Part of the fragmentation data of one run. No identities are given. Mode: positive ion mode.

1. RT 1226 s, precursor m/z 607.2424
mass	intensity [%]
422.2479	80
447.4904	87
548.2253	100

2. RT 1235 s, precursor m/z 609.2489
mass	intensity [%]
153.0840	32
289.1462	33
550.4617	39
591.2664	100
591.5699	34
592.2468	50
592.2997	41

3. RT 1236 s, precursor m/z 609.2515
mass	intensity [%]
287.2517	33
509.8115	32
531.2327	38
548.2168	28
559.2277	30
577.4435	30
591.2659	100
592.2462	40
592.3080	30
607.3592	31

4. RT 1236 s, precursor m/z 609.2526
mass	intensity [%]
251.1493	10
275.1940	15
333.2106	11
511.4083	11
531.2338	13
533.3152	10
559.2054	13
591.2520	100
592.2611	39
593.2748	11

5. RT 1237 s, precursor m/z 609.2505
mass	intensity [%]
161.1314	9
285.2099	10
345.1614	9
459.1967	10
531.2360	20
532.2430	10
550.2506	9
591.2618	100
592.2703	27
593.2544	9

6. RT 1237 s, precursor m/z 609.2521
mass	intensity [%]
521.2143	9
531.2238	20
531.2858	11
532.3234	7
549.2968	9
550.2705	6
559.2337	13
573.2650	7
591.2610	100
592.2657	46
593.2639	14
607.4537	7

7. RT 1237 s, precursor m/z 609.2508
mass	intensity [%]
249.1484	5
307.2087	5
374.1619	6
504.2564	7
531.2310	14
531.3416	5
550.2320	7
551.2550	5
559.2568	9
591.2599	100
591.4376	7
591.5043	6
592.2615	45
593.2629	14
594.2822	5

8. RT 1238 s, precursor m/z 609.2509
mass	intensity [%]
531.2330	12
550.2441	4
559.2266	14
560.4442	4
591.2576	100
592.2585	38
593.2763	6

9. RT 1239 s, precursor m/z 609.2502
mass	intensity [%]
531.2435	16
549.2358	7
550.2686	6
559.2374	9
577.2394	9
591.2546	100
592.2646	38
593.2703	8

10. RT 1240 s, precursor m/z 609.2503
mass	intensity [%]
531.2280	12
532.2379	4
550.2468	5
559.2230	9
559.2911	5
560.2209	5
591.2549	100
592.2562	32
593.2665	7

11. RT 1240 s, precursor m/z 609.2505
mass	intensity [%]
531.2405	11
549.2404	7
559.2269	7
591.2566	100
592.2597	38
593.2664	11

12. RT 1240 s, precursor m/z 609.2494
mass	intensity [%]
531.2376	12
532.2300	5
549.2376	5
559.2249	11
577.2346	7
591.2574	100
592.2583	40
593.2661	8

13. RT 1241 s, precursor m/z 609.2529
mass	intensity [%]
531.2322	11
559.2337	8
591.2563	100
592.2570	39
593.2784	7

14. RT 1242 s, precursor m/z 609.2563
mass	intensity [%]
531.2377	13
532.2484	6
549.2459	6
559.2196	8
591.2561	100
592.2651	38
593.2842	6

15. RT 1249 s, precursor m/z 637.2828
mass	intensity [%]
255.1928	5
303.2421	6
337.0209	7
393.0901	11
393.1445	6
525.1868	8
526.1819	7
574.4268	5
581.2347	100
582.2404	26
582.3465	7
601.3957	6
619.4471	7

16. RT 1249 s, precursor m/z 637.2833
mass	intensity [%]
69.9418	7
187.1446	7
303.2216	7
315.1728	5
318.2430	6
337.0165	8
393.0738	9
525.1741	8
581.2443	100
582.2451	64

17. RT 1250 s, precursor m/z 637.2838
mass	intensity [%]
271.2090	5
295.1136	6
303.2296	5
317.2631	5
319.2813	5
393.0758	7
496.4322	6
525.1718	10
526.1567	5
581.2383	100
582.2367	27
583.2583	9
583.4296	4
619.5251	5
635.4540	4

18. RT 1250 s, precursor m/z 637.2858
mass	intensity [%]
85.0277	4
287.2693	4
299.2167	4
337.0278	6
393.0825	10
525.1783	9
525.2492	4
581.2380	100
582.2459	37
583.2480	7
583.3303	5

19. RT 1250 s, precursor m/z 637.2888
mass	intensity [%]
303.2258	5
393.0914	10
525.1687	12
526.1768	7
581.2372	100
582.2403	33
583.2224	6

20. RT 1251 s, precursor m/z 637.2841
mass	intensity [%]
141.0689	4
241.1623	5
301.2142	4
317.1997	5
393.0817	7
525.1981	7
581.2366	100
582.2416	25
583.2263	5
584.2617	4
603.4619	5
619.4130	6

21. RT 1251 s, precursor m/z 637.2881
mass	intensity [%]
161.1375	6
301.2513	6
303.2176	7
315.2354	6
318.2076	6
393.0858	11
417.9790	6
525.1970	16
526.1911	7
581.2394	100
582.2482	35
583.2444	17
620.3510	5

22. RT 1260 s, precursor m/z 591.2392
mass	intensity [%]
177.1677	98
525.7405	100

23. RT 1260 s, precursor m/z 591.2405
mass	intensity [%]
122.1153	57
206.1332	52
233.1552	100

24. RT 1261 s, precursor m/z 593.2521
mass	intensity [%]
125.1258	17
305.1841	16
533.2429	18
576.4205	18
591.2582	100

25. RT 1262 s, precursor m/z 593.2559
mass	intensity [%]
286.2264	17
298.7851	18
533.2262	15
591.2531	100

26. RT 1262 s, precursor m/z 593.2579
mass	intensity [%]
591.2565	100
591.3506	22

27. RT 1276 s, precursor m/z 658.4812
mass	intensity [%]
131.1138	4
137.1115	4
215.1811	4
229.2200	5
257.2372	5
269.2250	8
287.2455	8
301.2216	20
302.2289	5
305.2479	20
306.2482	7
317.2017	5
319.2234	31
320.2313	15
323.2433	6
337.2280	7
559.3829	4
605.4464	19
606.4604	6
623.4659	100
624.4709	45
625.4558	9
641.4768	54
642.4769	19
643.4894	8

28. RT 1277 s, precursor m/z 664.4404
mass	intensity [%]
333.1931	94
333.2292	100

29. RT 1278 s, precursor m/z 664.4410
mass	intensity [%]
123.0910	100
339.7762	93
628.6229	90

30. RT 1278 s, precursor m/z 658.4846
mass	intensity [%]
287.2303	7
301.2172	10
305.2404	16
306.2517	4
319.2319	22
320.2320	9
337.2343	5
338.2362	4
605.4540	13
606.4541	4
623.4608	100
624.4728	44
625.4662	8
641.4809	49
642.4791	29
643.4915	7
658.4840	9

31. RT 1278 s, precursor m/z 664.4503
mass	intensity [%]
345.2268	6
644.3848	7
664.4584	100

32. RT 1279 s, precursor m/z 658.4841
mass	intensity [%]
301.2101	11
305.2479	15
319.2247	32
320.2254	5
337.2371	5
605.4610	8
606.4597	5
623.4678	100
624.4727	41
625.4789	9
641.4716	49
642.4777	22
643.5140	5

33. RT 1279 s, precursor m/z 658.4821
mass	intensity [%]
287.2397	7
291.2299	4
301.2146	13
305.2412	17
319.2254	37
320.2275	10
323.2527	5
337.2387	6
338.2390	6
605.4492	19
605.5153	7
606.4634	5
623.4624	100
624.4660	48
625.4750	12
641.4761	69
642.4641	36
643.5000	6
658.4860	5

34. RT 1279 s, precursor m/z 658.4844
mass	intensity [%]
247.2092	5
283.2129	4
287.2399	7
301.2112	13
303.2358	5
305.2440	18
319.2261	38
320.2229	10
605.4644	10
606.4541	6
623.4667	100
624.4781	39
625.4725	11
625.5427	4
641.4677	50
642.4738	23
643.5059	5

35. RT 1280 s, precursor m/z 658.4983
mass	intensity [%]
163.1419	4
235.2181	5
283.2394	5
284.1989	4
291.2394	5
301.2162	15
303.2197	4
305.2480	18
319.2227	43
320.2295	7
337.2375	8
605.4737	14
606.4383	5
623.4637	100
623.7372	5
624.4659	43
625.4707	9
641.4786	58
642.4698	31
643.4779	5
658.5056	5

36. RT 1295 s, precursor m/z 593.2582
mass	intensity [%]
275.2098	75
313.2567	65
533.2412	100
551.3677	68
577.4365	67

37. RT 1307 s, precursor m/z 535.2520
mass	intensity [%]
97.1028	100

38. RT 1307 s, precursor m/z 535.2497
mass	intensity [%]
334.2828	100
451.2538	72

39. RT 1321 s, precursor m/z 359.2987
mass	intensity [%]
67.0538	19
69.0689	17
71.0843	100
72.0881	8
75.0421	5
79.0569	6
81.0690	37
83.0861	32
84.1030	4
85.1003	86
89.0575	6
93.0713	8
95.0851	87
96.0900	10
97.1025	37
99.1167	22
101.0554	4
103.0745	7
109.1028	34
111.1152	32
113.1329	5
114.1286	5
123.1167	18
127.1442	6
137.1378	6
141.1750	5
151.1578	7
159.0644	5
165.1617	9
249.2833	4
267.2697	22
268.2679	9
285.2844	6
286.2867	5
341.3113	15
342.3261	6

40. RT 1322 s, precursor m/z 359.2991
mass	intensity [%]
57.0747	4
67.0523	28
69.0678	15
71.0847	100
75.0581	4
81.0698	67
82.0711	5
83.0842	42
85.0623	4
85.0999	90
95.0842	85
96.0886	14
97.1008	37
99.1166	16
100.1308	4
103.0731	7
109.0998	40
111.1166	25
113.1304	16
123.1194	23
127.1421	4
137.1357	10
151.1518	7
193.1901	5
267.2705	19
268.2727	11
285.2745	5
303.3256	5
341.3087	19

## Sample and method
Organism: Eremophila perglandulosa
Acquired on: micrOTOF-Q II
Study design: Leaf extracts of 291 species and subspecies of the plant tribe Myoporeae, mainly Eremophila, were profiled by untargeted LC-MS/MS to build a molecular network of chemical diversity. Samples are grouped by phylogenetic clade, leaf traits, pollination, distribution and traditional use. Pooled QC samples are included.
Run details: phylogenetic clade: h; setting: eremean; material: leaf extract
Study: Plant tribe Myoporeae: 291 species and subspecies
